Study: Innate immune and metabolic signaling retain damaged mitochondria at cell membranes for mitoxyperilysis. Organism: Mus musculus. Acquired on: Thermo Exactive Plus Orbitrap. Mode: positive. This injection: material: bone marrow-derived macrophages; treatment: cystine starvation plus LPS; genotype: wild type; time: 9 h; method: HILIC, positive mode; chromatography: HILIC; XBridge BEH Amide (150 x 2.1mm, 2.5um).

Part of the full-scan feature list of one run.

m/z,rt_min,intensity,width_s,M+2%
683.0556,17.96,5.9e5,16,-
169.0580,17.96,5.6e5,16,-
393.0171,17.96,4.9e5,13,-
765.0582,17.96,4.5e5,18,-
414.9990,17.96,4.4e5,13,-
392.0328,17.96,4.3e5,11,-
284.9713,17.96,4.0e5,22,-
414.0152,17.96,3.6e5,11,-
682.9883,17.96,3.6e5,9,-
620.0298,17.96,3.3e5,18,-
497.0024,17.96,3.2e5,11,-
538.0285,17.96,2.8e5,20,-
578.0209,17.96,2.8e5,11,-
243.1738,17.96,2.5e5,20,-
597.4692,17.99,2.5e6,25,-
679.4706,17.99,2.0e6,29,-
720.4727,17.99,1.6e6,31,-
884.4782,17.99,1.1e6,20,-
210.0167,17.99,8.0e5,18,-
555.9243,17.99,7.7e5,13,-
303.0529,17.99,7.5e5,9,-
221.0503,17.99,7.3e5,7,-
199.9903,17.99,7.2e5,11,-
374.0220,17.99,6.1e5,27,-
883.9349,17.99,5.6e5,13,-
637.9268,17.99,5.5e5,20,-
884.9789,17.99,5.2e5,25,-
264.0557,17.99,5.1e5,7,-
124.0868,17.99,5.1e5,29,-
124.9373,17.99,4.9e5,22,-
667.9372,17.99,4.8e5,11,-
284.8881,17.99,4.5e5,13,-
802.4344,17.99,3.7e5,9,-
262.9059,17.99,3.3e5,7,-
761.4317,17.99,3.2e5,16,-
692.0061,17.99,3.0e5,9,-
528.0021,17.99,2.8e5,11,-
292.0192,17.99,2.7e5,18,-
496.0183,17.99,2.7e5,9,-
370.0512,17.99,2.6e5,16,-
738.9493,17.99,2.5e5,18,-
842.9741,18.03,2.8e6,29,-
556.4676,18.03,2.6e6,27,-
410.9380,18.03,2.6e6,20,-
638.4701,18.03,2.3e6,27,-
761.4730,18.03,1.7e6,29,-
515.4667,18.03,1.7e6,22,-
473.9633,18.03,1.6e6,27,-
801.9323,18.03,1.2e6,13,-
656.9464,18.03,1.2e6,20,-
719.9291,18.03,9.8e5,11,-
274.9896,18.03,8.2e5,11,-
296.9714,18.03,6.9e5,9,-
388.8727,18.03,6.8e5,9,-
378.9742,18.03,6.4e5,11,-
460.9772,18.03,6.0e5,9,-
473.9218,18.03,5.3e5,11,-
178.0083,18.03,5.1e5,9,-
470.8759,18.03,4.7e5,13,-
660.4788,18.03,4.3e5,16,-
281.9927,18.03,4.2e5,11,-
363.9957,18.03,4.2e5,11,-
720.4304,18.03,4.0e5,13,-
306.8699,18.03,3.7e5,9,-
634.8808,18.03,3.6e5,11,-
716.8831,18.03,3.2e5,9,-
456.0252,18.03,2.7e5,25,-
788.9876,18.03,2.6e5,9,-
820.9513,18.03,2.3e5,20,-
706.9846,18.03,2.2e5,11,-
168.0992,18.07,1.4e6,9,-
262.0766,18.07,6.5e5,9,-
250.1021,18.07,5.5e5,9,-
632.1708,18.07,5.2e5,11,-
542.9809,18.07,4.7e5,9,-
679.4294,18.07,4.2e5,16,-
537.4761,18.07,4.0e5,11,-
824.4842,18.07,3.9e5,18,-
865.4837,18.07,3.7e5,11,-
672.0913,18.07,3.7e5,9,-
641.9466,18.07,2.1e5,11,-
396.0217,18.11,2.8e6,16,-
642.0299,18.11,2.5e6,20,-
883.9762,18.11,2.2e6,29,-
232.0162,18.11,1.5e6,18,-
806.0352,18.11,1.5e6,20,-
888.0378,18.11,1.3e6,16,-
260.1960,18.11,9.2e5,16,-
386.1626,18.11,7.6e5,16,-
578.4767,18.11,7.3e5,16,-
619.4774,18.11,6.7e5,13,-
282.1780,18.11,6.3e5,16,-
354.1276,18.11,6.2e5,9,-
304.1598,18.11,6.0e5,18,-
742.4818,18.11,4.3e5,13,-
701.5219,18.11,4.2e5,18,-
783.4823,18.11,4.1e5,13,-
721.5165,18.11,4.1e5,36,-
291.9538,18.11,3.1e5,13,-
784.0251,18.11,2.9e5,13,-
373.9563,18.11,2.9e5,13,-
166.9340,18.11,2.8e5,18,-
721.4748,18.11,2.7e5,18,-
660.5207,18.11,2.7e5,13,-
82.9447,18.11,2.7e5,43,-
743.0257,18.11,2.4e5,18,-
820.9700,18.11,2.3e5,20,-
433.2399,18.11,2.2e5,95,-
723.9492,18.11,2.1e5,13,-
724.0325,18.14,2.6e6,16,-
89.0595,18.14,1.8e6,34,-
843.4758,18.14,1.1e6,38,-
824.5258,18.14,9.2e5,16,-
783.5238,18.14,8.1e5,18,-
865.5264,18.14,7.0e5,18,-
742.5230,18.14,6.9e5,20,-
468.1656,18.14,6.5e5,18,-
679.9726,18.14,6.1e5,25,-
106.0497,18.14,5.3e5,16,-
701.4797,18.14,4.3e5,16,-
550.1693,18.14,3.8e5,13,-
474.4651,18.14,3.8e5,22,-
825.0274,18.14,3.2e5,22,-
62.9817,18.14,2.4e5,20,-
342.0290,18.18,2.7e6,9,-
670.0404,18.18,2.3e6,9,-
238.0445,18.18,2.2e6,9,-
588.0380,18.18,2.1e6,9,-
506.0353,18.18,1.7e6,9,-
752.0419,18.18,1.0e6,9,-
87.0439,18.18,3.2e5,45,-
714.1731,18.18,2.5e5,16,-
177.0244,18.22,1.3e6,16,-
341.0296,18.22,8.3e5,23,-
587.0383,18.22,5.9e5,11,-
790.4899,18.22,3.7e5,47,-
589.9602,18.22,2.4e5,11,-
259.0269,18.26,5.7e5,11,-
505.0363,18.26,5.3e5,16,-
423.0328,18.26,5.2e5,16,-
669.0419,18.26,2.7e5,9,-
198.0846,18.29,1.1e6,7,-
630.0797,18.29,1.1e6,16,-
466.0751,18.29,1.0e6,11,-
597.5107,18.29,5.0e5,52,-
86.0963,18.29,4.9e5,11,-
556.0077,18.29,3.1e5,11,-
831.9944,18.29,3.0e5,7,-
526.9874,18.29,2.9e5,36,-
794.0844,18.29,2.9e5,11,-
712.9626,18.29,2.2e5,9,-
384.0717,18.33,2.4e6,16,-
548.0785,18.33,1.4e6,14,-
412.0666,18.33,5.3e5,16,-
712.0828,18.33,4.9e5,11,-
330.0637,18.33,4.6e5,9,-
144.9819,18.33,3.9e5,29,-
268.9505,18.33,3.6e5,77,-
708.4875,18.33,3.4e5,14,-
804.0178,18.33,2.1e5,9,-
302.0688,18.37,1.1e6,16,-
554.9711,18.37,4.3e5,11,-
678.4752,18.37,2.9e5,27,-
142.9383,18.41,2.1e6,9,-
872.9792,18.41,2.0e6,11,-
668.4759,18.41,1.6e6,9,-
627.4743,18.41,1.6e6,9,-
586.4733,18.41,1.5e6,11,-
750.4768,18.41,1.4e6,9,-
709.4767,18.41,1.3e6,9,-
545.4726,18.41,9.3e5,9,-
832.4805,18.41,8.5e5,9,-
626.9307,18.41,8.4e5,9,-
166.9160,18.41,7.1e5,9,-
279.0551,18.41,6.2e5,9,-
708.9328,18.41,5.2e5,9,-
629.0484,18.41,4.6e5,11,-
503.9690,18.41,4.5e5,9,-
235.0295,18.41,2.9e5,9,-
84.1234,18.41,2.8e5,38,-
164.1360,18.44,2.1e6,45,-
269.1150,18.44,6.1e5,16,-
301.0373,18.44,5.8e5,11,-
749.9339,18.44,5.3e5,9,-
91.6216,18.44,4.4e5,16,-
759.9765,18.44,4.1e5,16,-
318.1500,18.44,3.6e5,14,-
105.0207,18.44,3.5e5,16,-
547.0465,18.44,3.2e5,9,-
489.0018,18.44,2.3e5,7,-
268.9564,18.44,2.2e5,18,-
647.5037,18.48,7.0e5,11,-
533.9953,18.48,6.7e5,16,-
764.0207,18.48,5.5e5,57,-
862.0037,18.48,4.6e5,20,-
274.1867,18.48,4.6e5,14,-
482.1565,18.48,4.6e5,11,-
718.9759,18.48,4.3e5,59,-
364.0639,18.48,4.3e5,11,-
729.5070,18.48,4.0e5,11,-
